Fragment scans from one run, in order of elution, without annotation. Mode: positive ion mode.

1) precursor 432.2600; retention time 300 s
147.1422 : 3 | 159.0608 : 3 | 215.1008 : 10 | 223.0195 : 11 | 227.0703 : 2 | 244.9681 : 16 | 279.0833 : 33 | 321.0230 : 41 | 335.1970 : 2 | 377.1248 : 100 | 387.1619 : 15

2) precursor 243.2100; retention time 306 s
95.0765 : 7 | 111.1387 : 6 | 117.0218 : 4 | 119.1511 : 13 | 121.1035 : 22 | 131.0656 : 22 | 133.0568 : 5 | 135.0996 : 8 | 145.1446 : 46 | 147.1294 : 37 | 149.1291 : 15 | 159.1279 : 47 | 161.1853 : 43 | 173.1091 : 100 | 173.9227 : 6 | 175.1275 : 26 | 187.1321 : 90 | 199.0625 : 5 | 201.1748 : 24 | 215.2241 : 21 | 216.0030 : 5 | 226.1044 : 17

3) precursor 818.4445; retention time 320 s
274.0060 : 16 | 326.2911 : 10 | 364.2635 : 14 | 415.2381 : 9 | 432.3057 : 12 | 502.2484 : 18 | 503.1188 : 40 | 504.1037 : 6 | 567.4451 : 7 | 689.3904 : 7 | 737.0956 : 25 | 739.5663 : 8 | 755.4091 : 100 | 758.4575 : 13 | 765.4138 : 7 | 772.3286 : 8 | 775.5967 : 19 | 783.1179 : 12 | 794.6218 : 20 | 800.3494 : 36 | 801.3312 : 50 | 808.3917 : 12

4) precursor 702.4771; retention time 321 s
154.9398 : 13 | 245.1522 : 10 | 263.2029 : 7 | 298.3717 : 18 | 316.3180 : 100 | 359.3581 : 8 | 387.1887 : 23 | 409.0396 : 16 | 469.4129 : 7 | 484.1306 : 10 | 567.5227 : 13 | 627.8006 : 12 | 641.1690 : 10 | 642.3123 : 12 | 643.2128 : 8 | 650.3397 : 14 | 658.3777 : 14 | 675.2121 : 7 | 684.5410 : 17 | 685.5231 : 28 | 694.0012 : 16 | 698.6120 : 12

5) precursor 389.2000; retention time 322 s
101.0610 : 3 | 102.0643 : 2 | 175.0168 : 31 | 176.0204 : 25 | 177.0214 : 26 | 228.0514 : 3 | 231.0800 : 8 | 232.0837 : 10 | 233.0852 : 10 | 275.0704 : 3 | 276.0731 : 10 | 277.0751 : 17 | 331.1282 : 3 | 332.1367 : 32 | 333.1389 : 100 | 389.2022 : 4

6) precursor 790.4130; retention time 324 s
468.2588 : 100 | 474.2307 : 20 | 475.3304 : 45 | 520.9617 : 12 | 605.5563 : 10 | 625.8444 : 15 | 650.0206 : 8 | 693.7806 : 15 | 701.0166 : 13 | 705.3650 : 38 | 724.3969 : 10 | 730.4026 : 20 | 746.2383 : 19 | 747.5533 : 9 | 754.5333 : 15 | 760.0504 : 23 | 761.2009 : 10 | 768.9360 : 14 | 772.4187 : 51 | 773.7103 : 44 | 781.9642 : 10 | 790.4146 : 97

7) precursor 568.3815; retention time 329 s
182.1499 : 100 | 258.2852 : 3 | 351.3093 : 2 | 420.2924 : 2 | 459.1816 : 3 | 477.2961 : 3 | 478.1134 : 2 | 485.4445 : 3 | 505.4158 : 7 | 522.8826 : 9 | 524.0372 : 6 | 533.2077 : 2 | 536.4622 : 3 | 550.3618 : 21 | 551.2756 : 11 | 558.9263 : 4 | 559.9658 : 4

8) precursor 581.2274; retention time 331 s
194.9851 : 100 | 525.2216 : 31 | 563.3289 : 16 | 581.2224 : 5

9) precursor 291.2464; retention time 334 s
139.0290 : 5 | 140.9432 : 6 | 149.1743 : 5 | 151.1097 : 14 | 155.1373 : 5 | 157.0800 : 5 | 177.1947 : 5 | 189.1109 : 7 | 191.1576 : 6 | 193.1369 : 5 | 228.1678 : 5 | 229.1786 : 6 | 231.1151 : 7 | 233.1384 : 12 | 245.2152 : 12 | 255.2496 : 12 | 259.1747 : 5 | 263.2198 : 7 | 273.1744 : 100 | 274.2039 : 78 | 282.7086 : 12 | 291.2492 : 82

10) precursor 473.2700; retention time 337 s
165.1884 : 13 | 187.2359 : 10 | 244.3030 : 11 | 255.2773 : 12 | 299.3231 : 12 | 313.0417 : 11 | 327.2920 : 13 | 332.1936 : 8 | 339.3018 : 10 | 385.2932 : 10 | 388.2016 : 9 | 391.4703 : 9 | 410.4312 : 16 | 427.3602 : 17 | 431.2784 : 9 | 439.4506 : 15 | 441.4221 : 21 | 445.4723 : 12 | 451.3814 : 12 | 452.1049 : 18 | 455.3489 : 100 | 456.2571 : 46

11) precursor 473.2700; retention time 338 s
206.0643 : 33 | 227.2386 : 21 | 311.1191 : 13 | 361.0431 : 15 | 363.3492 : 21 | 373.2492 : 17 | 398.2722 : 26 | 399.2684 : 29 | 408.0807 : 13 | 415.4382 : 26 | 417.2828 : 24 | 427.1511 : 21 | 428.0923 : 47 | 429.4598 : 14 | 431.2628 : 28 | 437.1926 : 26 | 438.3070 : 18 | 442.6783 : 27 | 450.7137 : 25 | 455.3293 : 100 | 456.2864 : 36 | 456.9053 : 20

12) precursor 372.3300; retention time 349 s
129.1377 : 10 | 187.1867 : 13 | 227.2189 : 16 | 242.2914 : 17 | 259.0963 : 13 | 260.2686 : 17 | 265.2786 : 15 | 298.9727 : 7 | 309.2876 : 34 | 310.0334 : 13 | 312.0204 : 14 | 316.1900 : 7 | 317.2365 : 27 | 327.2122 : 83 | 328.0234 : 8 | 329.1318 : 15 | 336.3416 : 30 | 340.2272 : 11 | 354.2762 : 39 | 355.2634 : 78 | 356.1810 : 100 | 357.1156 : 17

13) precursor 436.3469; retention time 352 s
91.0518 : 6 | 98.9851 : 45 | 117.0110 : 6 | 122.8933 : 6 | 157.9816 : 8 | 183.0414 : 10 | 189.8762 : 6 | 229.0060 : 13 | 230.0010 : 6 | 315.9642 : 8 | 327.2550 : 6 | 352.9096 : 6 | 384.4049 : 6 | 391.2821 : 100 | 405.9031 : 7 | 427.3061 : 6

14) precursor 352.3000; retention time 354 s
113.0962 : 10 | 133.0058 : 8 | 194.0616 : 100 | 195.0917 : 33 | 226.1462 : 9 | 238.1791 : 14 | 260.9571 : 8 | 269.1671 : 10 | 279.0012 : 6 | 281.1975 : 7 | 289.2791 : 20 | 291.3091 : 8 | 292.2309 : 13 | 294.2851 : 33 | 307.1582 : 78 | 316.2521 : 12 | 320.2807 : 7 | 324.1780 : 6 | 325.3706 : 7 | 334.2643 : 50 | 335.1855 : 67 | 336.0625 : 5

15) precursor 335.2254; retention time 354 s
93.0171 : 4 | 99.0727 : 4 | 103.9079 : 4 | 128.9542 : 6 | 149.0258 : 8 | 179.9615 : 4 | 221.1514 : 4 | 222.0570 : 4 | 241.0657 : 8 | 300.2398 : 5 | 317.2056 : 5 | 317.2620 : 100

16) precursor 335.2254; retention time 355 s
133.0729 : 5 | 148.9976 : 12 | 165.1276 : 5 | 191.1749 : 6 | 195.1682 : 3 | 205.0207 : 8 | 223.1992 : 9 | 233.0154 : 8 | 259.1418 : 4 | 260.1710 : 4 | 262.7345 : 4 | 271.3260 : 3 | 275.1451 : 7 | 276.8256 : 4 | 279.1763 : 12 | 285.1691 : 3 | 291.2045 : 4 | 293.1856 : 7 | 299.3073 : 11 | 303.2250 : 9 | 317.2527 : 100 | 318.2180 : 14

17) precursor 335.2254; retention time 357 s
89.0692 : 2 | 149.0294 : 13 | 195.0834 : 6 | 205.1572 : 12 | 218.9559 : 3 | 221.1784 : 4 | 223.1478 : 12 | 251.0471 : 2 | 261.0821 : 4 | 263.1536 : 2 | 271.3354 : 3 | 277.2262 : 5 | 279.1499 : 10 | 290.2765 : 4 | 303.2620 : 4 | 307.8810 : 4 | 317.2525 : 100 | 318.3201 : 8

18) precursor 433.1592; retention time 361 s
159.0495 : 2 | 215.1216 : 10 | 223.0677 : 10 | 227.0540 : 2 | 244.9854 : 14 | 279.0847 : 29 | 321.0139 : 47 | 322.9286 : 8 | 335.1895 : 7 | 377.0919 : 100 | 378.1569 : 4 | 387.2339 : 16 | 388.1916 : 80 | 389.2613 : 2 | 401.2555 : 3 | 415.1310 : 4 | 416.0979 : 3

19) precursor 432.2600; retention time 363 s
98.9852 : 3 | 331.1335 : 80 | 341.0942 : 5 | 387.1965 : 100 | 401.1178 : 5 | 419.1270 : 12

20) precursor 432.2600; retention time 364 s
222.9822 : 2 | 245.0045 : 2 | 279.0828 : 6 | 320.9540 : 10 | 377.0712 : 18 | 387.1316 : 100 | 415.1787 : 3

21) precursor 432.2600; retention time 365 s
215.1472 : 2 | 222.9989 : 2 | 245.0670 : 3 | 279.0585 : 8 | 320.9881 : 12 | 377.0696 : 21 | 387.1576 : 100 | 387.7839 : 3 | 415.3347 : 5

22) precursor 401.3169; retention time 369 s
203.9160 : 5 | 221.2283 : 7 | 227.1821 : 8 | 237.1526 : 7 | 245.1339 : 9 | 255.2500 : 5 | 299.1966 : 11 | 300.2422 : 14 | 301.2383 : 24 | 312.3770 : 12 | 314.2355 : 36 | 319.2381 : 5 | 320.3710 : 7 | 324.3005 : 9 | 329.2597 : 26 | 341.2138 : 7 | 356.2170 : 19 | 369.1655 : 33 | 373.2302 : 6 | 383.2199 : 100 | 384.1834 : 41 | 385.1445 : 12

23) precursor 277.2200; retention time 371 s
95.0773 : 6 | 133.0882 : 4 | 149.0949 : 7 | 151.1310 : 9 | 161.1596 : 4 | 165.1462 : 6 | 171.1530 : 4 | 175.1743 : 8 | 179.1004 : 56 | 189.1320 : 7 | 193.0866 : 7 | 195.1318 : 4 | 203.1400 : 6 | 207.0733 : 4 | 221.0849 : 10 | 231.1841 : 18 | 241.1566 : 20 | 242.2015 : 7 | 245.1642 : 6 | 249.1710 : 5 | 259.1771 : 100 | 260.1420 : 32

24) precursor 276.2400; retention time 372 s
149.0938 : 3 | 161.1809 : 10 | 163.2011 : 2 | 175.0547 : 6 | 177.1738 : 2 | 194.0792 : 3 | 231.1841 : 3 | 241.1686 : 27 | 258.1500 : 12 | 259.1915 : 100

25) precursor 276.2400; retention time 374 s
135.0866 : 2 | 161.1413 : 4 | 163.1753 : 2 | 175.1311 : 6 | 217.1867 : 2 | 231.2266 : 2 | 241.2012 : 24 | 258.2192 : 11 | 259.1858 : 100

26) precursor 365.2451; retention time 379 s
179.1297 : 5 | 220.1330 : 8 | 221.1285 : 2 | 234.1486 : 12 | 264.1598 : 4 | 318.2432 : 100 | 334.2383 : 23 | 365.2440 : 9

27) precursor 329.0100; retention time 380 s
98.9852 : 100 | 174.9937 : 27 | 176.9911 : 10 | 187.1132 : 5 | 252.9991 : 4 | 268.2658 : 11

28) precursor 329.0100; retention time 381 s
175.0135 : 8 | 177.0405 : 4 | 187.1292 : 8 | 250.9477 : 46 | 252.9403 : 100 | 257.1875 : 4 | 268.2946 : 14 | 269.2189 : 3 | 283.2971 : 4 | 284.2751 : 3 | 294.2252 : 3 | 297.1563 : 3 | 301.0981 : 2 | 310.3064 : 2 | 311.1234 : 14 | 312.1365 : 3

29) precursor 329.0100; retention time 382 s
175.0242 : 7 | 177.0215 : 5 | 187.1353 : 10 | 197.1310 : 3 | 227.1686 : 5 | 251.0015 : 36 | 253.0049 : 100 | 257.2237 : 4 | 267.2882 : 2 | 269.2253 : 9 | 283.1432 : 4 | 293.3084 : 2 | 311.1819 : 21 | 312.2675 : 3 | 319.2993 : 3

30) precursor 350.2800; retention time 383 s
151.0978 : 74 | 230.9040 : 100 | 251.0670 : 67 | 257.8744 : 79

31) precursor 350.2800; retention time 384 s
132.9982 : 6 | 164.1148 : 6 | 195.0666 : 8 | 196.1375 : 8 | 244.1874 : 11 | 246.2117 : 6 | 253.2341 : 6 | 263.1062 : 5 | 269.2274 : 7 | 273.0256 : 5 | 276.0077 : 8 | 287.1806 : 7 | 290.3163 : 13 | 292.2405 : 75 | 293.1607 : 7 | 296.8440 : 9 | 305.3174 : 100 | 307.3230 : 5 | 318.3923 : 6 | 332.1951 : 57 | 333.1260 : 48 | 340.7003 : 7

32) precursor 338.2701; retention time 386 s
97.0032 : 4 | 125.0563 : 4 | 147.0133 : 5 | 174.1838 : 5 | 179.1292 : 10 | 184.1477 : 6 | 205.1815 : 5 | 223.1692 : 5 | 225.2149 : 5 | 236.1732 : 6 | 253.1994 : 5 | 254.1930 : 4 | 275.0202 : 7 | 292.2661 : 14 | 293.1879 : 96 | 293.9124 : 6 | 303.3164 : 24 | 306.1436 : 4 | 310.2906 : 12 | 317.7940 : 9 | 320.2357 : 79 | 321.2539 : 100

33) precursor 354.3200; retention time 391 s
103.0762 : 100 | 119.0710 : 4 | 135.1189 : 3 | 163.1332 : 7 | 181.8351 : 4 | 260.0259 : 4 | 261.0512 : 3 | 267.0018 : 8 | 268.8986 : 5 | 285.0122 : 71 | 298.1352 : 5 | 308.1819 : 4 | 330.9233 : 16 | 340.2450 : 4

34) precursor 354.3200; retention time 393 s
103.0422 : 100 | 175.1311 : 64 | 176.0101 : 5 | 178.0706 : 5 | 242.0781 : 6 | 266.9729 : 54 | 268.9516 : 9 | 270.0731 : 6 | 280.2591 : 5 | 281.1500 : 9 | 292.2677 : 7 | 293.1338 : 6 | 294.9832 : 16 | 298.1354 : 18 | 299.1275 : 14 | 309.3370 : 24 | 318.3354 : 6 | 322.1639 : 10 | 326.2514 : 12 | 336.2598 : 59 | 337.2299 : 49 | 354.3213 : 15

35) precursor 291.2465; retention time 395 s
125.1191 : 4 | 151.0984 : 9 | 166.9423 : 3 | 177.1091 : 4 | 179.1476 : 8 | 180.0828 : 3 | 203.1691 : 3 | 205.1484 : 5 | 207.1399 : 6 | 217.1305 : 3 | 227.1221 : 8 | 233.2441 : 3 | 245.2777 : 13 | 255.2401 : 5 | 256.1728 : 3 | 259.0557 : 10 | 261.0931 : 4 | 263.1990 : 18 | 273.1593 : 100 | 274.2351 : 34 | 275.2118 : 3 | 276.9833 : 5

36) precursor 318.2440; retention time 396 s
110.1240 : 4 | 178.0669 : 3 | 213.1516 : 3 | 246.0966 : 3 | 257.1014 : 5 | 261.2489 : 2 | 272.1504 : 3 | 273.2770 : 8 | 274.8618 : 3 | 283.0847 : 4 | 286.1874 : 4 | 289.1709 : 4 | 290.2518 : 6 | 300.1581 : 62 | 301.0969 : 100

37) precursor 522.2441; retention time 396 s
165.0326 : 4 | 194.0591 : 3 | 331.1331 : 7 | 339.0424 : 3 | 377.0946 : 17 | 387.1963 : 16 | 395.1053 : 78 | 424.1326 : 8 | 433.1581 : 38 | 451.1686 : 100 | 480.1951 : 27

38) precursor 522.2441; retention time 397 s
451.0791 : 6 | 466.1497 : 10 | 480.1753 : 100 | 493.1462 : 76 | 494.2072 : 2 | 505.2172 : 4

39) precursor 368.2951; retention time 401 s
161.1034 : 5 | 173.1537 : 3 | 218.1707 : 5 | 245.1448 : 5 | 249.1052 : 4 | 256.1354 : 3 | 291.3089 : 4 | 295.1812 : 4 | 296.2148 : 4 | 304.2089 : 6 | 305.2393 : 12 | 308.0126 : 5 | 309.2030 : 9 | 310.1997 : 12 | 311.0520 : 5 | 323.3192 : 15 | 327.0877 : 52 | 332.2917 : 6 | 335.2336 : 5 | 341.2832 : 4 | 350.1662 : 18 | 351.1942 : 100

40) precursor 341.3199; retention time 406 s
251.2248 : 3 | 269.2098 : 100 | 270.3121 : 4 | 287.3319 : 4 | 296.2160 : 3 | 305.3520 : 3 | 309.2678 : 2 | 323.2613 : 61 | 324.2551 : 6

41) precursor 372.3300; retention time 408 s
116.9692 : 40 | 173.0325 : 37 | 195.0368 : 100 | 196.0439 : 43 | 219.8483 : 33 | 280.1549 : 36 | 280.9383 : 41 | 287.2768 : 40

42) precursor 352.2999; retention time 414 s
181.0031 : 6 | 194.2371 : 10 | 198.1074 : 6 | 219.9069 : 5 | 222.1124 : 5 | 254.3044 : 7 | 256.2541 : 6 | 265.1856 : 12 | 270.0570 : 8 | 282.1608 : 14 | 292.3454 : 5 | 295.9987 : 7 | 299.3309 : 11 | 305.2590 : 7 | 306.3821 : 6 | 307.3114 : 22 | 316.1719 : 15 | 317.2821 : 12 | 320.2224 : 10 | 324.3132 : 8 | 334.3050 : 100 | 335.2179 : 82

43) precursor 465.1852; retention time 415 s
331.1972 : 6 | 377.1705 : 3 | 387.1560 : 70 | 409.1033 : 21 | 433.1163 : 100 | 448.2579 : 4

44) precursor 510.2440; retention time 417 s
117.0109 : 5 | 129.1087 : 2 | 163.0842 : 3 | 164.8124 : 3 | 175.0161 : 5 | 181.0278 : 4 | 235.8241 : 2 | 242.2226 : 3 | 246.9753 : 2 | 276.7674 : 2 | 283.7727 : 2 | 313.1200 : 6 | 321.0303 : 5 | 331.1335 : 81 | 343.8105 : 2 | 369.1850 : 11 | 377.0952 : 30 | 387.1961 : 60 | 409.1201 : 11 | 433.1574 : 100 | 465.1830 : 18 | 467.2248 : 2

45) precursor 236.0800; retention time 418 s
124.0876 : 5 | 141.0013 : 9 | 168.0390 : 3 | 175.9259 : 3 | 193.0204 : 5 | 194.0251 : 7 | 198.1892 : 4 | 219.0492 : 100

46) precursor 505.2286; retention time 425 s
194.1651 : 8 | 221.1053 : 8 | 230.9209 : 9 | 242.1756 : 12 | 280.0004 : 8 | 293.0099 : 6 | 334.1717 : 12 | 406.0147 : 6 | 420.9908 : 14 | 429.3739 : 12 | 433.3495 : 10 | 434.1149 : 9 | 436.1625 : 7 | 447.3189 : 7 | 460.2267 : 10 | 461.5515 : 14 | 473.2327 : 30 | 475.8294 : 13 | 487.1552 : 100 | 488.3347 : 46 | 495.4135 : 15 | 496.4501 : 52

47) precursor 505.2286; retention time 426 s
283.0587 : 7 | 311.2789 : 11 | 318.1501 : 7 | 365.2388 : 12 | 404.2021 : 16 | 419.9113 : 8 | 421.0164 : 15 | 422.2076 : 10 | 447.1089 : 9 | 449.3835 : 8 | 457.5322 : 8 | 461.4546 : 29 | 462.1211 : 8 | 469.1355 : 22 | 473.3535 : 26 | 485.6563 : 15 | 486.5652 : 24 | 487.2378 : 56 | 488.2719 : 52 | 496.4473 : 10 | 497.1136 : 17 | 505.2354 : 100

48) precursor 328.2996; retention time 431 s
98.9853 : 100 | 175.9898 : 15 | 195.0381 : 27 | 234.0391 : 22 | 263.2007 : 18 | 273.7536 : 19 | 313.0781 : 16

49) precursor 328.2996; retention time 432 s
174.9649 : 21 | 177.0541 : 12 | 187.1082 : 9 | 195.0513 : 6 | 211.1165 : 6 | 213.2407 : 6 | 251.0270 : 64 | 252.0002 : 20 | 252.9791 : 100 | 267.2421 : 6 | 268.2849 : 7 | 269.2961 : 4 | 283.0769 : 21 | 286.0491 : 8 | 292.2449 : 19 | 293.0177 : 11 | 296.2206 : 9 | 299.3118 : 5 | 300.2585 : 5 | 310.1474 : 39 | 311.2176 : 58 | 319.7599 : 7

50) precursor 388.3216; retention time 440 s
133.0860 : 4 | 150.8068 : 3 | 175.0174 : 5 | 177.1130 : 4 | 188.9933 : 3 | 189.1338 : 3 | 231.0797 : 5 | 254.8642 : 3 | 261.2236 : 14 | 278.2511 : 15 | 279.2341 : 7 | 313.1769 : 4 | 331.1346 : 19 | 332.1368 : 100 | 338.7253 : 4 | 371.0089 : 5 | 371.2372 : 11

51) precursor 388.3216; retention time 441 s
278.2284 : 46 | 279.0345 : 2 | 296.2932 : 26 | 325.3081 : 3 | 331.1345 : 3 | 332.2343 : 15 | 343.1883 : 100 | 344.1439 : 2 | 370.3955 : 2 | 371.3101 : 7

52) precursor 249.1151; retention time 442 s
123.0630 : 3 | 124.0556 : 10 | 133.0769 : 7 | 137.0241 : 4 | 138.1046 : 3 | 148.9656 : 4 | 161.1228 : 6 | 163.1623 : 6 | 169.0802 : 15 | 173.1360 : 4 | 176.1624 : 5 | 177.1736 : 7 | 181.0876 : 7 | 191.0800 : 6 | 193.1412 : 14 | 203.1422 : 7 | 207.1325 : 24 | 217.0500 : 100 | 221.1338 : 17 | 231.1745 : 62 | 232.2086 : 8 | 240.8551 : 8

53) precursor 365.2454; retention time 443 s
165.1138 : 6 | 206.1171 : 4 | 207.1120 : 7 | 220.1340 : 2 | 221.1281 : 20 | 222.1361 : 8 | 239.1389 : 52 | 250.1433 : 13 | 251.1385 : 3 | 318.2431 : 100 | 334.2379 : 28 | 365.2439 : 15

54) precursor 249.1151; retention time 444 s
81.0859 : 10 | 109.1089 : 4 | 121.1323 : 6 | 124.0482 : 10 | 137.1459 : 5 | 139.1057 : 6 | 161.0771 : 7 | 163.1697 : 7 | 164.1235 : 9 | 169.1112 : 10 | 176.0279 : 9 | 179.0819 : 4 | 182.1358 : 5 | 191.2210 : 9 | 193.1388 : 13 | 203.1253 : 5 | 207.2401 : 21 | 217.0714 : 100 | 221.0101 : 27 | 231.2623 : 83 | 232.2888 : 11 | 235.1569 : 4

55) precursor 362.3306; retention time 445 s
192.0471 : 9 | 219.1128 : 10 | 226.2555 : 8 | 232.1131 : 10 | 248.1490 : 10 | 251.1122 : 17 | 265.0425 : 33 | 273.1990 : 12 | 279.1901 : 8 | 294.2830 : 17 | 302.1973 : 24 | 307.1259 : 27 | 309.3587 : 11 | 316.2697 : 31 | 317.2170 : 61 | 321.8890 : 16 | 326.8158 : 9 | 330.2142 : 10 | 331.1934 : 9 | 334.1410 : 19 | 344.0986 : 100 | 345.0995 : 47

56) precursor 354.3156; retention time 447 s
103.0368 : 100 | 175.1423 : 47 | 205.0783 : 3 | 231.0911 : 3 | 238.1269 : 3 | 255.7744 : 4 | 258.1516 : 2 | 267.1362 : 14 | 278.3069 : 3 | 295.1223 : 3 | 305.1725 : 2 | 307.1084 : 3 | 309.2565 : 12 | 309.9718 : 2 | 312.2225 : 4 | 319.1391 : 7 | 322.3439 : 5 | 325.0813 : 12 | 326.2321 : 4 | 331.8484 : 4 | 336.1272 : 37 | 337.2282 : 45

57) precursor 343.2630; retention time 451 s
181.1242 : 31 | 186.1564 : 14 | 186.9820 : 5 | 199.1744 : 8 | 229.2217 : 9 | 231.1703 : 6 | 243.2384 : 46 | 267.1498 : 9 | 269.0997 : 15 | 271.1602 : 7 | 280.3108 : 7 | 294.1869 : 35 | 294.8005 : 6 | 297.2657 : 34 | 298.1941 : 15 | 299.2646 : 9 | 311.3463 : 7 | 313.0875 : 24 | 313.6942 : 5 | 315.2466 : 13 | 325.2814 : 100 | 326.1584 : 13

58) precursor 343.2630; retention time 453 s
128.9920 : 10 | 181.1407 : 18 | 186.1639 : 10 | 193.2026 : 6 | 199.0958 : 7 | 243.1334 : 100 | 243.7448 : 5 | 244.9707 : 7 | 255.2077 : 7 | 270.1526 : 8 | 271.1435 : 12 | 283.1769 : 19 | 284.1688 : 11 | 287.2336 : 19 | 294.2428 : 60 | 297.2533 : 20 | 299.2008 : 9 | 311.0897 : 11 | 313.0054 : 33 | 315.1479 : 7 | 325.1512 : 69 | 325.8332 : 16

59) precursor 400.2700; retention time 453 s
111.8859 : 14 | 117.0046 : 10 | 199.0733 : 12 | 199.1411 : 10 | 212.1049 : 11 | 213.0567 : 85 | 214.0597 : 100 | 266.7288 : 10 | 272.8566 : 11

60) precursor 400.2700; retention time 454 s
199.1536 : 5 | 213.0638 : 12 | 214.2225 : 8 | 253.0150 : 5 | 254.1956 : 8 | 255.2125 : 9 | 256.2541 : 5 | 267.0233 : 13 | 295.2634 : 5 | 299.1172 : 28 | 300.1023 : 100 | 323.2636 : 47 | 327.2685 : 6 | 337.2644 : 23 | 341.8487 : 9 | 354.2427 : 11 | 355.3684 : 21 | 368.3319 : 28 | 370.2964 : 6 | 382.2424 : 40 | 383.2247 : 30 | 391.7703 : 6

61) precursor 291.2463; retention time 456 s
149.0540 : 5 | 151.0816 : 13 | 161.1897 : 4 | 175.0541 : 7 | 185.1271 : 5 | 191.1199 : 5 | 193.2098 : 9 | 195.0096 : 4 | 217.1405 : 13 | 219.1951 : 6 | 221.0910 : 68 | 235.0945 : 31 | 245.2495 : 10 | 247.2130 : 4 | 249.2179 : 7 | 255.2769 : 11 | 256.3140 : 5 | 259.1173 : 13 | 262.3179 : 4 | 263.2751 : 8 | 273.1765 : 100 | 274.1524 : 34

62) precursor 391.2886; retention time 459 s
149.0752 : 96 | 167.0799 : 14 | 241.1648 : 3 | 261.1662 : 8 | 279.1709 : 100 | 292.2373 : 5 | 297.2129 : 6 | 319.2051 : 5 | 328.3124 : 7 | 329.1913 : 4 | 331.2611 : 18 | 335.1474 : 20 | 336.1147 : 6 | 343.0843 : 5 | 345.3300 : 4 | 348.0943 : 6 | 355.2874 : 13 | 359.3895 : 9 | 360.2709 : 4 | 373.2889 : 54 | 374.3072 : 17 | 381.7368 : 6

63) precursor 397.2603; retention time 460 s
111.9376 : 6 | 177.0856 : 7 | 211.0018 : 6 | 241.0846 : 6 | 271.2444 : 11 | 294.3405 : 6 | 298.0523 : 8 | 300.9300 : 10 | 323.2528 : 10 | 325.3045 : 31 | 327.2958 : 10 | 337.2078 : 10 | 338.2552 : 7 | 351.2991 : 27 | 352.1736 : 22 | 353.0058 : 13 | 361.3484 : 9 | 365.1576 : 42 | 379.2082 : 100 | 380.2843 : 17 | 381.7198 : 15 | 388.8408 : 10

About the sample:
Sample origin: Mus musculus
MS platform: LTQ Orbitrap Velos
Preparation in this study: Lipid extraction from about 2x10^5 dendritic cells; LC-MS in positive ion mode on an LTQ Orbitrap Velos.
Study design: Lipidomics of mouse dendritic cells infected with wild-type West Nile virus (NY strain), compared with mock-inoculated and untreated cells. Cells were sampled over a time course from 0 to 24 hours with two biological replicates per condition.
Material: dendritic cells
Method: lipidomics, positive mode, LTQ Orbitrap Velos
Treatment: mock inoculum
Time: 24 h
Study: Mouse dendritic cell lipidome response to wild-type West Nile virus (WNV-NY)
